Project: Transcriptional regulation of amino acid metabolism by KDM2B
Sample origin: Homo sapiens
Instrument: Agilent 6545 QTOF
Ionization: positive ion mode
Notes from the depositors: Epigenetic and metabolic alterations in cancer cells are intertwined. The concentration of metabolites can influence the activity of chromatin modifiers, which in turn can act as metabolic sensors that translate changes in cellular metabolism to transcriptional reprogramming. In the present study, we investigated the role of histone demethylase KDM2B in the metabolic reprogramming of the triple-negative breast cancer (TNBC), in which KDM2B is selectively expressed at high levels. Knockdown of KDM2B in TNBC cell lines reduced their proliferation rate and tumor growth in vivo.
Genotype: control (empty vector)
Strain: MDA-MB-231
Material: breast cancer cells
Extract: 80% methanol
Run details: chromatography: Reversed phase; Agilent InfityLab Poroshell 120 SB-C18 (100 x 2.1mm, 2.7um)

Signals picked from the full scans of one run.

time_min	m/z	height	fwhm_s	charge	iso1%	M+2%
15.76	469.1274	3.4e5	5	1	27	-
15.76	330.2630	3.1e5	6	-	-	-
15.76	90.0917	2.2e5	20	-	-	-
15.76	417.3472	1.7e5	3	-	-	-
15.77	281.2946	4.5e5	3	1	16	-
15.77	163.1325	1.9e5	3	-	-	-
15.77	290.2318	1.6e5	4	-	-	-
15.80	461.0770	3.9e5	4	1	29	35
15.80	261.1839	3.3e5	5	-	-	-
15.80	372.3094	1.6e5	13	-	-	-
15.81	404.3001	1.8e5	14	-	-	-
15.82	453.3673	2.3e5	5	1	27	-
15.82	436.3256	1.7e5	10	-	-	-
15.83	275.1059	2.2e5	4	-	-	-
15.84	288.1951	2.3e5	3	-	-	-
15.84	233.1890	2.1e5	5	-	-	-
15.85	313.1879	1.6e6	3	1	18	-
15.85	364.2944	1.2e6	5	1	22	-
15.85	323.2325	1.0e6	4	-	-	-
15.85	391.1306	8.4e5	4	1	19	11
15.85	378.2743	6.5e5	5	1	23	-
15.85	289.1907	6.3e5	5	-	-	-
15.85	337.1083	4.4e5	5	1	19	-
15.85	322.2481	3.9e5	5	-	-	-
15.85	163.1114	3.7e5	5	-	-	-
15.85	308.2324	3.4e5	3	-	-	-
15.85	350.2797	2.2e5	5	-	-	-
15.85	203.1422	1.6e5	5	-	-	-
15.87	369.1348	6.6e5	4	1	18	33
15.87	259.1659	3.8e5	4	-	-	-
15.87	353.1623	3.4e5	5	1	21	-
15.87	351.1241	3.4e5	4	-	-	-
15.87	375.1586	2.2e5	3	-	-	-
15.87	383.1504	1.5e5	4	-	-	-
15.88	293.1738	1.4e6	8	1	21	-
15.89	326.3775	1.2e6	4	1	22	-
15.89	279.2057	8.9e5	62	-	-	-
15.89	382.3151	3.0e5	5	-	-	-
15.89	274.2731	2.5e5	8	-	-	-
15.89	131.9611	1.6e5	38	-	-	-
15.90	315.1950	6.7e5	5	-	-	-
15.90	334.2210	2.2e5	4	-	-	-
15.90	362.2527	1.9e5	8	-	-	-
15.90	311.3048	1.7e5	6	-	-	-
15.91	236.0734	5.5e5	208	-	-	-
15.91	266.2105	2.7e5	4	-	-	-
15.91	417.3202	2.0e5	4	-	-	-
15.91	254.2295	1.7e5	5	-	-	-
15.92	297.2412	6.2e5	6	1	18	-
15.92	257.2102	5.6e5	5	-	-	-
15.92	243.1945	4.5e5	5	-	-	-
15.92	314.2681	4.2e5	5	-	-	-
15.92	330.3361	4.0e5	3	-	-	-
15.92	207.1736	2.0e5	38	-	-	-
15.92	260.2213	1.8e5	4	-	-	-
15.92	339.3444	1.8e5	32	-	-	-
15.92	342.2997	1.6e5	8	-	-	-
15.94	360.3612	1.3e6	4	1	26	-
15.94	239.1996	3.3e5	12	1	21	-
15.94	276.2163	2.3e5	8	-	-	-
15.94	251.1996	1.8e5	15	-	-	-
15.94	290.2314	1.6e5	3	-	-	-
15.95	273.2055	3.7e5	6	-	-	-
15.95	426.3409	3.3e5	4	-	-	-
15.96	280.2096	1.9e5	32	-	-	-
15.97	324.2157	1.6e5	9	-	-	-
15.98	350.3401	5.2e5	5	1	24	-
15.98	241.2264	3.4e5	13	-	-	-
15.98	594.1585	2.6e5	4	1	35	-
15.98	334.2939	2.5e5	3	-	-	-
15.99	225.2207	7.0e5	6	-	-	-
15.99	270.2421	3.6e5	6	-	-	-
15.99	357.1710	2.8e5	5	-	-	-
15.99	358.2939	2.3e5	11	-	-	-
16.01	256.2262	9.1e5	5	-	-	-
16.01	297.2893	7.6e5	3	1	20	-
16.01	470.3682	3.0e5	5	1	31	-
16.01	348.2736	2.9e5	11	1	25	-
16.02	233.1894	2.6e5	6	-	-	-
16.02	359.2574	1.8e5	4	-	-	-
16.03	133.0791	1.1e6	10	-	-	-
16.03	312.3248	1.0e6	27	1	22	-
16.03	302.2316	5.8e5	8	-	-	-
16.03	301.2361	2.4e5	5	-	-	-
16.03	406.1379	2.1e5	19	-	-	-
16.04	304.2474	5.9e5	4	-	-	-
16.04	315.2520	5.0e5	5	-	-	-
16.04	339.2629	3.8e5	3	-	-	-
16.04	346.3307	3.6e5	4	-	-	-
16.04	514.3932	2.4e5	4	1	23	-
16.05	389.1115	4.9e5	18	1	29	22
16.05	269.2101	2.4e5	36	-	-	-
16.05	287.2207	2.3e5	7	-	-	-
16.06	241.2156	3.6e5	8	-	-	-
16.06	313.2731	3.4e5	10	-	-	-
16.06	90.0552	2.2e5	5	-	-	-
16.08	558.4203	1.7e5	5	-	-	-
16.09	299.3051	1.1e6	3	1	19	-
16.09	335.2317	7.0e5	4	-	-	-
16.09	303.2058	4.0e5	4	-	-	-
16.09	380.2899	2.2e5	5	-	-	-
16.10	253.2263	1.0e6	8	1	16	-
16.10	344.3147	2.5e5	15	1	29	-
16.10	273.2055	2.4e5	5	-	-	-
16.10	385.1328	2.4e5	5	1	21	-
16.10	127.0725	2.3e5	117	-	-	-
16.10	444.3085	1.7e5	3	-	-	-
16.11	441.1321	1.5e6	4	1	27	6
16.12	295.2253	3.7e5	9	-	-	-
16.12	362.2894	3.2e5	11	-	-	-
16.12	327.2518	2.5e5	19	-	-	-
16.12	284.1885	1.9e5	6	-	-	-
16.13	290.2683	9.8e5	10	-	-	-
16.15	237.2205	3.8e5	10	-	-	-
16.16	107.0492	1.2e6	5	-	-	-
16.16	275.2212	2.0e5	3	-	-	-
16.17	256.2349	5.0e5	7	-	-	-
16.18	336.2278	1.3e6	4	1	18	-
16.18	252.1948	1.0e6	4	-	-	-
16.18	364.2579	5.9e5	4	1	28	-
16.18	341.1823	4.4e5	4	1	24	-
16.18	273.2418	3.5e5	6	-	-	-
16.18	117.0910	2.6e5	114	-	-	-
16.18	300.2888	2.6e5	7	-	-	-
16.18	383.1264	2.3e5	4	1	22	-
16.19	253.2158	8.1e5	4	-	-	-
16.19	257.2103	4.6e5	4	-	-	-
16.19	390.2845	2.5e5	4	-	-	-
16.19	402.3568	2.4e5	4	-	-	-
16.19	373.2569	2.3e5	4	-	-	-
16.20	278.1743	7.5e5	4	-	-	-
16.20	199.1801	7.3e5	123	-	-	-
16.20	111.0805	1.7e5	25	-	-	-
16.20	303.2302	1.7e5	4	-	-	-
16.22	411.1225	3.2e5	4	1	25	-
16.22	163.1326	2.1e5	42	-	-	-
16.23	298.2731	6.7e5	6	-	-	-
16.23	306.2633	4.9e5	6	-	-	-
16.23	241.2266	3.2e5	126	-	-	-
16.24	429.1118	6.3e5	4	1	26	-
16.25	348.2520	4.0e5	3	1	25	-
16.25	314.2681	2.7e5	7	-	-	-
16.25	268.2626	2.3e5	3	-	-	-
16.25	173.0283	1.5e5	17	-	-	-
16.26	339.3360	5.6e5	6	1	24	-
16.26	267.2423	4.8e5	29	-	-	-
16.27	257.2464	2.8e5	4	-	-	-
16.27	273.2054	1.8e5	7	-	-	-
16.31	519.1423	3.0e5	6	1	34	-
16.31	169.0854	2.4e5	354	-	-	-
16.32	325.3203	1.4e6	5	1	23	-
16.32	253.2158	1.3e6	4	1	16	-
16.32	235.2047	4.4e5	4	-	-	-
16.32	247.2259	1.9e5	3	-	-	-
16.33	287.2207	9.9e5	4	-	-	-
16.33	111.1170	7.0e5	4	-	-	-
16.33	353.3512	4.8e5	19	-	-	-
16.33	369.1246	4.3e5	4	1	23	-
16.34	468.3071	1.0e6	4	1	28	5
16.34	459.3938	1.7e5	4	-	-	-
16.38	307.1893	3.3e5	15	-	-	-
16.39	214.2159	8.6e5	4	-	-	-
16.39	308.2788	2.2e5	4	-	-	-
16.40	302.2316	2.4e5	3	-	-	-
16.41	276.2166	3.3e5	4	-	-	-
16.43	293.1736	1.6e5	6	-	-	-
16.44	290.2678	6.0e5	5	-	-	-
16.44	352.3044	4.3e5	5	-	-	-
16.45	531.4070	3.6e5	41	-	-	-
16.45	334.3093	2.1e5	11	-	-	-
16.46	160.0051	8.0e5	406	-	-	-
16.46	258.2424	5.4e5	6	1	21	-
16.46	403.2310	2.9e5	4	-	-	-
16.47	297.2413	8.7e5	21	-	-	-
16.47	314.2682	4.2e5	6	-	-	-
16.47	311.2570	3.3e5	5	-	-	-
16.48	396.3304	7.2e5	5	1	20	-
16.48	384.3456	5.3e5	16	1	39	-
16.48	330.2626	4.4e5	3	-	-	-
16.48	309.3259	3.1e5	4	-	-	-
16.48	359.3142	2.4e5	12	-	-	-
16.48	298.2731	2.1e5	4	-	-	-
16.48	342.2995	1.8e5	5	-	-	-
16.48	301.2362	1.7e5	3	-	-	-
16.50	253.2155	1.3e6	5	1	19	-
16.50	235.2046	7.4e5	4	1	18	-
16.50	293.2080	3.2e5	4	-	-	-
16.50	217.1942	1.5e5	4	-	-	-
16.51	257.2102	4.2e5	5	-	-	-
16.51	485.1227	1.9e5	4	-	-	-
16.52	299.2575	1.4e6	6	1	16	-
16.52	330.2991	3.4e5	4	-	-	-
16.53	316.2832	1.5e6	6	1	20	-
16.53	302.2678	7.5e5	6	1	15	-
16.53	263.2361	5.0e5	5	1	22	-
16.53	372.3455	4.0e5	4	-	-	-
16.53	344.3148	3.1e5	5	1	27	-
16.53	256.2262	2.4e5	9	-	-	-
16.53	321.2389	2.0e5	5	-	-	-
16.53	320.2425	1.9e5	6	-	-	-
